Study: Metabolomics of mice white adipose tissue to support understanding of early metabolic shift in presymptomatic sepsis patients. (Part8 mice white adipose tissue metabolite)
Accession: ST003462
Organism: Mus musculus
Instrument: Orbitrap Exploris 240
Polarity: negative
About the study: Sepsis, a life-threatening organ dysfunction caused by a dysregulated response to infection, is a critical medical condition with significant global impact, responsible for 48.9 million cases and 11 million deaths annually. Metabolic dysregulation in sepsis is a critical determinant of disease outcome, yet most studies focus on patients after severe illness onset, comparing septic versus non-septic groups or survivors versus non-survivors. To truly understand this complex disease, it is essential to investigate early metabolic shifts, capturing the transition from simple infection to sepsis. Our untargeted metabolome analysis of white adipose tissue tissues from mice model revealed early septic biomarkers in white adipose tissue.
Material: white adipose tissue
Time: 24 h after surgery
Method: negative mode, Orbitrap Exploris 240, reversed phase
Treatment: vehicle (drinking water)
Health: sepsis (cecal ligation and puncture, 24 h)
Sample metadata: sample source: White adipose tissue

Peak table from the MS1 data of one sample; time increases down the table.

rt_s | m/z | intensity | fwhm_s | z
745 | 189.940 | 3.2e4 | 7 | -
745 | 142.929 | 3.1e4 | 5 | -
746 | 202.929 | 3.7e4 | 10 | -
746 | 468.816 | 3.4e4 | 10 | -
746 | 117.000 | 3.3e4 | 11 | -
747 | 248.922 | 3.9e4 | 14 | -
747 | 128.871 | 3.1e4 | 16 | -
747 | 100.953 | 3.7e4 | 13 | -
747 | 319.890 | 3.6e4 | 24 | -
747 | 594.838 | 3.6e4 | 15 | -
747 | 204.897 | 3.3e4 | 21 | -
747 | 667.704 | 3.2e4 | 11 | -
748 | 178.904 | 4.1e4 | 5 | -
748 | 168.836 | 3.4e4 | 6 | -
748 | 189.889 | 3.3e4 | 8 | -
748 | 403.850 | 3.2e4 | 5 | -
748 | 582.881 | 3.1e4 | 15 | -
749 | 394.818 | 4.0e4 | 7 | -
749 | 418.846 | 3.6e4 | 4 | -
749 | 187.098 | 3.4e4 | 16 | -
749 | 219.951 | 1.1e5 | 12 | -
749 | 233.890 | 5.0e4 | 38 | -
749 | 214.926 | 4.1e4 | 21 | -
749 | 778.711 | 3.8e4 | 14 | -
749 | 530.792 | 3.4e4 | 8 | -
749 | 347.841 | 3.2e4 | 3 | -
750 | 320.833 | 3.9e4 | 24 | -
750 | 147.939 | 3.4e4 | 15 | -
750 | 306.908 | 3.1e4 | 25 | -
750 | 538.826 | 3.1e4 | 11 | -
751 | 522.777 | 3.2e4 | 10 | -
751 | 363.882 | 3.1e4 | 13 | -
751 | 624.707 | 4.2e4 | 37 | -
751 | 756.740 | 3.2e4 | 14 | -
751 | 214.880 | 3.2e4 | 18 | -
752 | 690.750 | 3.3e4 | 8 | -
752 | 790.696 | 3.1e4 | 7 | -
753 | 224.909 | 4.6e4 | 70 | -
753 | 348.839 | 4.1e4 | 16 | -
753 | 617.767 | 4.1e4 | 41 | -
753 | 365.884 | 3.9e4 | 13 | -
753 | 535.807 | 3.5e4 | 11 | -
754 | 288.936 | 5.2e4 | 134 | -
754 | 178.904 | 4.4e4 | 43 | -
754 | 463.890 | 4.1e4 | 26 | -
754 | 344.864 | 3.5e4 | 32 | -
754 | 667.703 | 3.3e4 | 11 | -
754 | 157.863 | 3.3e4 | 5 | -
754 | 405.848 | 3.2e4 | 3 | -
754 | 158.893 | 3.2e4 | 5 | -
754 | 330.827 | 3.2e4 | 9 | -
755 | 263.866 | 4.7e4 | 79 | -
755 | 324.908 | 3.7e4 | 36 | -
755 | 124.891 | 4.2e4 | 26 | -
755 | 748.724 | 3.5e4 | 12 | -
755 | 290.890 | 3.3e4 | 7 | -
756 | 142.929 | 3.8e4 | 8 | -
756 | 284.878 | 3.5e4 | 9 | -
756 | 171.947 | 3.1e4 | 7 | -
757 | 130.984 | 3.1e4 | 4 | -
758 | 276.896 | 4.0e4 | 49 | -
758 | 302.874 | 3.6e4 | 45 | -
758 | 343.893 | 3.4e4 | 10 | -
759 | 544.818 | 4.0e4 | 11 | -
759 | 214.880 | 3.4e4 | 23 | -
759 | 517.779 | 4.1e4 | 89 | -
759 | 372.901 | 4.1e4 | 12 | -
759 | 146.884 | 3.4e4 | 5 | -
760 | 219.951 | 1.1e5 | 6 | -
760 | 264.889 | 3.4e4 | 7 | -
760 | 404.954 | 3.3e4 | 17 | -
761 | 241.914 | 4.1e4 | 11 | -
761 | 320.834 | 3.6e4 | 21 | -
761 | 328.891 | 3.3e4 | 7 | -
761 | 507.876 | 3.3e4 | 11 | -
761 | 477.779 | 3.4e4 | 9 | -
762 | 219.950 | 9.8e4 | 4 | -
762 | 538.826 | 3.5e4 | 13 | -
762 | 192.890 | 3.3e4 | 12 | -
762 | 147.942 | 3.2e4 | 9 | -
763 | 186.934 | 3.1e4 | 11 | -
763 | 274.960 | 5.0e4 | 20 | -
763 | 238.858 | 4.1e4 | 31 | -
763 | 130.984 | 3.7e4 | 12 | -
763 | 550.800 | 3.3e4 | 20 | -
764 | 102.934 | 8.2e4 | 11 | -
764 | 189.940 | 3.3e4 | 10 | -
764 | 285.853 | 3.1e4 | 10 | -
765 | 418.846 | 3.8e4 | 13 | -
765 | 452.923 | 3.6e4 | 63 | -
765 | 591.763 | 3.3e4 | 15 | -
765 | 306.908 | 3.1e4 | 36 | -
765 | 330.899 | 3.8e4 | 17 | -
766 | 248.922 | 4.1e4 | 16 | -
766 | 132.923 | 3.7e4 | 12 | -
766 | 141.936 | 3.5e4 | 5 | -
767 | 223.902 | 1.7e5 | 30 | -
767 | 158.939 | 5.5e4 | 124 | -
767 | 201.867 | 5.4e4 | 10 | -
767 | 83.931 | 5.4e4 | 17 | -
767 | 468.816 | 4.3e4 | 92 | -
767 | 246.908 | 3.5e4 | 13 | -
767 | 321.872 | 3.4e4 | 7 | -
767 | 171.947 | 3.3e4 | 13 | -
767 | 223.951 | 4.3e4 | 146 | -
767 | 673.742 | 4.1e4 | 18 | -
767 | 228.897 | 3.6e4 | 7 | -
767 | 463.890 | 3.5e4 | 11 | -
767 | 450.842 | 3.5e4 | 30 | -
767 | 256.921 | 3.3e4 | 16 | -
767 | 131.944 | 3.2e4 | 18 | -
767 | 262.858 | 3.1e4 | 22 | -
768 | 251.938 | 4.6e4 | 132 | -
768 | 305.870 | 3.8e4 | 24 | -
768 | 347.841 | 3.3e4 | 12 | -
768 | 193.997 | 3.2e4 | 22 | -
769 | 488.779 | 3.7e4 | 32 | -
769 | 161.885 | 3.2e4 | 10 | -
769 | 101.981 | 3.9e4 | 11 | -
769 | 557.871 | 3.8e4 | 20 | -
769 | 218.952 | 3.8e4 | 26 | -
770 | 102.934 | 9.7e4 | 12 | -
770 | 778.712 | 4.5e4 | 14 | -
770 | 191.946 | 3.4e4 | 14 | -
770 | 451.808 | 3.4e4 | 33 | -
770 | 256.868 | 3.8e4 | 20 | -
770 | 538.801 | 3.8e4 | 10 | -
770 | 285.853 | 3.8e4 | 3 | -
770 | 790.696 | 3.5e4 | 9 | -
770 | 594.838 | 3.2e4 | 20 | -
770 | 174.951 | 3.2e4 | 6 | -
770 | 159.008 | 3.2e4 | 4 | -
771 | 355.849 | 3.8e4 | 39 | -
772 | 748.724 | 4.0e4 | 7 | -
772 | 519.778 | 3.9e4 | 38 | -
772 | 146.884 | 3.3e4 | 10 | -
772 | 597.790 | 3.2e4 | 3 | -
772 | 493.819 | 3.1e4 | 5 | -
772 | 496.790 | 4.3e4 | 124 | -
772 | 466.796 | 3.2e4 | 14 | -
772 | 756.741 | 3.1e4 | 16 | -
773 | 136.906 | 3.1e4 | 8 | -
774 | 553.876 | 4.0e4 | 5 | -
774 | 186.934 | 3.9e4 | 16 | -
774 | 539.825 | 3.3e4 | 4 | -
774 | 348.839 | 3.2e4 | 7 | -
774 | 192.890 | 3.1e4 | 7 | -
776 | 133.907 | 1.8e5 | 142 | -
776 | 219.951 | 1.3e5 | 14 | -
776 | 200.859 | 1.1e5 | 3 | -
776 | 241.914 | 6.2e4 | 10 | -
776 | 121.905 | 5.9e4 | 53 | -
776 | 114.949 | 4.0e4 | 5 | -
776 | 414.851 | 3.6e4 | 26 | -
776 | 507.876 | 3.3e4 | 24 | -
776 | 133.904 | 3.2e4 | 3 | -
776 | 318.798 | 5.2e4 | 97 | -
776 | 372.901 | 4.5e4 | 9 | -
776 | 193.997 | 3.6e4 | 6 | -
776 | 147.942 | 3.4e4 | 14 | -
778 | 266.896 | 4.6e4 | 17 | -
778 | 102.933 | 6.9e4 | 5 | -
779 | 538.163 | 4.3e4 | 7 | -
780 | 487.170 | 1.8e5 | 7 | 1
780 | 536.166 | 1.5e5 | 7 | -
780 | 620.123 | 9.0e4 | 7 | 1
780 | 462.168 | 6.0e4 | 6 | -
780 | 508.171 | 4.9e4 | 5 | -
780 | 463.890 | 4.4e4 | 13 | -
780 | 522.187 | 3.8e4 | 5 | -
780 | 444.879 | 3.6e4 | 5 | -
780 | 83.931 | 3.2e4 | 9 | -
780 | 309.174 | 3.1e4 | 5 | -
780 | 542.180 | 8.8e4 | 6 | -
780 | 764.058 | 5.4e4 | 6 | -
780 | 384.874 | 4.8e4 | 103 | -
780 | 535.169 | 4.6e4 | 5 | -
780 | 452.139 | 4.5e4 | 5 | -
780 | 428.270 | 4.4e4 | 5 | -
780 | 407.879 | 3.7e4 | 14 | -
780 | 404.954 | 3.1e4 | 6 | -
781 | 429.267 | 1.6e5 | 5 | -
781 | 756.025 | 1.3e5 | 7 | 1
781 | 458.128 | 9.7e4 | 6 | -
781 | 490.111 | 7.5e4 | 5 | -
781 | 501.155 | 6.3e4 | 7 | -
781 | 500.155 | 5.8e4 | 7 | -
781 | 528.134 | 4.7e4 | 8 | -
782 | 517.241 | 8.6e4 | 6 | -
782 | 340.203 | 4.4e4 | 12 | -
782 | 491.182 | 4.3e4 | 5 | -
782 | 513.118 | 4.2e4 | 5 | -
782 | 505.158 | 4.1e4 | 5 | -
782 | 403.267 | 3.2e4 | 3 | -
782 | 503.155 | 9.3e4 | 8 | -
782 | 445.239 | 8.4e4 | 7 | -
782 | 532.151 | 8.2e4 | 7 | -
782 | 526.137 | 7.7e4 | 8 | -
782 | 492.108 | 7.6e4 | 7 | -
782 | 546.195 | 5.2e4 | 8 | -
782 | 537.168 | 5.1e4 | 7 | -
782 | 559.171 | 4.4e4 | 5 | -
782 | 487.270 | 4.2e4 | 5 | -
782 | 297.925 | 3.8e4 | 39 | -
782 | 502.157 | 3.7e4 | 5 | -
782 | 293.179 | 3.6e4 | 9 | -
782 | 101.981 | 3.5e4 | 37 | -
782 | 152.978 | 3.1e4 | 14 | -
783 | 553.877 | 3.6e4 | 4 | -
783 | 330.899 | 3.2e4 | 10 | -
784 | 544.819 | 3.9e4 | 20 | -
785 | 102.934 | 7.9e4 | 6 | -
785 | 319.890 | 4.1e4 | 16 | -
785 | 598.855 | 3.6e4 | 22 | -
786 | 119.033 | 3.3e4 | 7 | -
786 | 130.984 | 3.3e4 | 13 | -
786 | 320.834 | 3.3e4 | 5 | -
787 | 218.952 | 3.7e4 | 4 | -
787 | 667.704 | 3.3e4 | 18 | -
787 | 750.721 | 3.3e4 | 11 | -
788 | 756.740 | 3.6e4 | 16 | -
788 | 321.872 | 3.5e4 | 7 | -
788 | 557.871 | 3.7e4 | 20 | -
788 | 327.906 | 3.6e4 | 18 | -
788 | 228.897 | 3.5e4 | 10 | -
789 | 358.841 | 5.6e4 | 30 | -
789 | 208.977 | 3.2e4 | 9 | -
790 | 790.696 | 4.4e4 | 10 | -
790 | 394.817 | 3.9e4 | 9 | -
790 | 417.849 | 3.3e4 | 14 | -
790 | 348.839 | 3.3e4 | 14 | -
790 | 550.799 | 3.3e4 | 18 | -
790 | 330.827 | 3.3e4 | 30 | -
790 | 102.934 | 7.3e4 | 7 | -
790 | 462.877 | 6.4e4 | 13 | -
790 | 466.796 | 3.8e4 | 14 | -
790 | 541.824 | 3.7e4 | 15 | -
790 | 206.855 | 3.5e4 | 17 | -
790 | 204.897 | 3.1e4 | 20 | -
791 | 250.884 | 4.9e4 | 109 | -
791 | 793.691 | 4.0e4 | 14 | -
791 | 248.922 | 3.8e4 | 18 | -
791 | 173.876 | 3.4e4 | 14 | -
791 | 324.908 | 3.2e4 | 9 | -
792 | 363.882 | 3.5e4 | 16 | -
792 | 591.761 | 3.2e4 | 4 | -
792 | 641.777 | 3.2e4 | 16 | -
792 | 219.951 | 1.1e5 | 17 | -
792 | 202.929 | 3.2e4 | 3 | -
792 | 437.814 | 3.1e4 | 14 | -
793 | 147.942 | 3.9e4 | 13 | -
793 | 294.880 | 3.9e4 | 12 | -
793 | 357.922 | 3.3e4 | 14 | -
793 | 318.891 | 3.2e4 | 5 | -
794 | 89.941 | 4.8e4 | 71 | -
794 | 335.881 | 4.0e4 | 8 | -
794 | 187.097 | 3.1e4 | 7 | -
795 | 518.831 | 4.9e4 | 128 | -
795 | 594.838 | 4.0e4 | 22 | -
795 | 556.720 | 3.7e4 | 20 | -
795 | 176.949 | 3.3e4 | 12 | -
795 | 544.818 | 3.3e4 | 4 | -
795 | 159.008 | 3.2e4 | 5 | -
795 | 186.888 | 3.1e4 | 7 | -
796 | 539.825 | 3.3e4 | 17 | -
796 | 519.778 | 3.3e4 | 10 | -
797 | 219.951 | 1.2e5 | 10 | -
797 | 241.914 | 4.9e4 | 13 | -
797 | 83.931 | 4.1e4 | 8 | -
797 | 246.908 | 3.8e4 | 9 | -
797 | 290.890 | 3.2e4 | 22 | -
797 | 218.952 | 3.1e4 | 14 | -
797 | 223.901 | 1.1e5 | 12 | -
797 | 102.934 | 8.5e4 | 11 | -
797 | 463.890 | 4.5e4 | 3 | -
797 | 384.874 | 4.1e4 | 18 | -
797 | 617.768 | 3.9e4 | 41 | -
797 | 744.785 | 3.4e4 | 6 | -
797 | 320.834 | 3.3e4 | 16 | -
797 | 251.915 | 3.3e4 | 15 | -
797 | 535.807 | 3.3e4 | 7 | -
798 | 410.812 | 5.0e4 | 39 | -
798 | 308.864 | 4.2e4 | 42 | -
798 | 500.784 | 3.5e4 | 11 | -
798 | 480.793 | 3.2e4 | 5 | -
799 | 325.907 | 4.0e4 | 36 | -
799 | 778.711 | 4.2e4 | 9 | -
799 | 367.877 | 3.5e4 | 8 | -
799 | 114.949 | 3.4e4 | 7 | -
799 | 138.899 | 3.3e4 | 5 | -
799 | 790.696 | 3.2e4 | 11 | -
800 | 450.842 | 4.2e4 | 31 | -
800 | 414.851 | 3.6e4 | 24 | -
800 | 306.908 | 3.2e4 | 5 | -
800 | 330.899 | 3.1e4 | 8 | -
801 | 224.909 | 4.4e4 | 74 | -
801 | 732.749 | 3.4e4 | 4 | -
801 | 483.792 | 3.3e4 | 11 | -
801 | 553.876 | 3.2e4 | 11 | -
802 | 223.901 | 9.5e4 | 7 | -
802 | 204.018 | 5.3e4 | 78 | -
802 | 612.748 | 3.7e4 | 5 | -
803 | 132.923 | 3.9e4 | 23 | -
803 | 624.707 | 3.9e4 | 32 | -
803 | 544.818 | 3.4e4 | 12 | -
803 | 403.849 | 3.4e4 | 23 | -
803 | 327.906 | 3.1e4 | 11 | -
803 | 488.779 | 3.3e4 | 12 | -
803 | 305.910 | 3.2e4 | 7 | -
804 | 123.911 | 3.2e4 | 14 | -
805 | 343.893 | 3.8e4 | 8 | -
805 | 756.740 | 3.8e4 | 24 | -
805 | 182.902 | 3.7e4 | 18 | -
805 | 690.750 | 3.5e4 | 12 | -
805 | 219.951 | 1.1e5 | 12 | -
805 | 102.934 | 9.1e4 | 14 | -
805 | 147.939 | 3.9e4 | 120 | -
805 | 276.896 | 3.8e4 | 62 | -
805 | 333.865 | 3.4e4 | 6 | -
806 | 223.901 | 1.2e5 | 8 | -
806 | 241.914 | 5.2e4 | 11 | -
806 | 127.942 | 4.6e4 | 24 | -
806 | 309.857 | 4.1e4 | 28 | -
806 | 174.952 | 3.7e4 | 22 | -
806 | 146.884 | 3.4e4 | 41 | -
806 | 260.902 | 3.1e4 | 9 | -
807 | 199.887 | 4.5e4 | 35 | -
807 | 104.929 | 4.5e4 | 52 | -
807 | 100.953 | 4.0e4 | 17 | -
807 | 206.855 | 4.8e4 | 24 | -
807 | 172.894 | 4.2e4 | 27 | -
807 | 256.868 | 4.0e4 | 19 | -
807 | 372.901 | 4.0e4 | 26 | -
807 | 616.769 | 3.3e4 | 4 | -
807 | 517.779 | 3.1e4 | 20 | -
808 | 248.922 | 3.8e4 | 18 | -
808 | 541.824 | 3.8e4 | 11 | -
808 | 337.876 | 3.1e4 | 16 | -
809 | 519.778 | 3.8e4 | 13 | -
809 | 136.872 | 3.3e4 | 8 | -
809 | 264.889 | 3.3e4 | 20 | -
809 | 330.899 | 3.2e4 | 7 | -
809 | 119.033 | 3.2e4 | 32 | -
809 | 306.859 | 3.1e4 | 9 | -
809 | 168.836 | 3.8e4 | 11 | -
809 | 488.808 | 3.6e4 | 12 | -
809 | 173.876 | 3.4e4 | 11 | -
809 | 147.935 | 3.3e4 | 6 | -
810 | 348.839 | 3.6e4 | 20 | -
810 | 162.934 | 3.3e4 | 37 | -
811 | 539.825 | 3.2e4 | 20 | -
811 | 526.774 | 3.2e4 | 16 | -
812 | 178.949 | 3.1e4 | 7 | -
813 | 266.896 | 4.5e4 | 71 | -
813 | 321.889 | 4.0e4 | 9 | -
813 | 538.801 | 3.8e4 | 13 | -
813 | 309.857 | 3.8e4 | 12 | -
813 | 611.717 | 4.0e4 | 16 | -
813 | 130.984 | 3.4e4 | 14 | -
813 | 483.792 | 3.1e4 | 6 | -
814 | 654.806 | 6.0e4 | 75 | -
814 | 209.919 | 3.7e4 | 15 | -
814 | 328.891 | 3.6e4 | 11 | -
814 | 214.880 | 3.5e4 | 34 | -
815 | 462.877 | 6.6e4 | 35 | -
815 | 308.864 | 3.9e4 | 23 | -
815 | 591.762 | 3.7e4 | 7 | -
815 | 191.946 | 3.4e4 | 28 | -
815 | 407.879 | 3.4e4 | 10 | -
815 | 219.951 | 8.4e4 | 4 | -
815 | 204.974 | 4.1e4 | 37 | -
816 | 616.769 | 3.9e4 | 9 | -
816 | 182.902 | 3.3e4 | 10 | -
816 | 233.890 | 4.9e4 | 70 | -
816 | 118.993 | 4.0e4 | 10 | -
816 | 178.904 | 3.7e4 | 41 | -
816 | 582.881 | 3.1e4 | 9 | -
817 | 346.864 | 5.3e4 | 77 | -
817 | 496.790 | 4.4e4 | 20 | -
817 | 463.891 | 3.8e4 | 6 | -
817 | 598.855 | 3.2e4 | 27 | -
818 | 278.890 | 5.1e4 | 344 | -
818 | 251.915 | 3.8e4 | 14 | -
818 | 228.897 | 3.4e4 | 8 | -
819 | 219.951 | 1.2e5 | 5 | -
819 | 544.818 | 3.6e4 | 9 | -
819 | 343.893 | 3.6e4 | 7 | -
819 | 372.901 | 3.4e4 | 5 | -
819 | 333.865 | 3.2e4 | 15 | -
820 | 672.780 | 4.0e4 | 20 | -
820 | 550.799 | 3.9e4 | 38 | -
820 | 248.922 | 3.7e4 | 16 | -
820 | 556.720 | 3.1e4 | 10 | -
821 | 186.934 | 3.9e4 | 49 | -
821 | 517.779 | 3.6e4 | 7 | -
821 | 101.981 | 3.5e4 | 12 | -
821 | 414.851 | 3.2e4 | 25 | -
821 | 450.842 | 3.1e4 | 6 | -
822 | 102.934 | 8.4e4 | 5 | -
822 | 256.868 | 3.5e4 | 34 | -
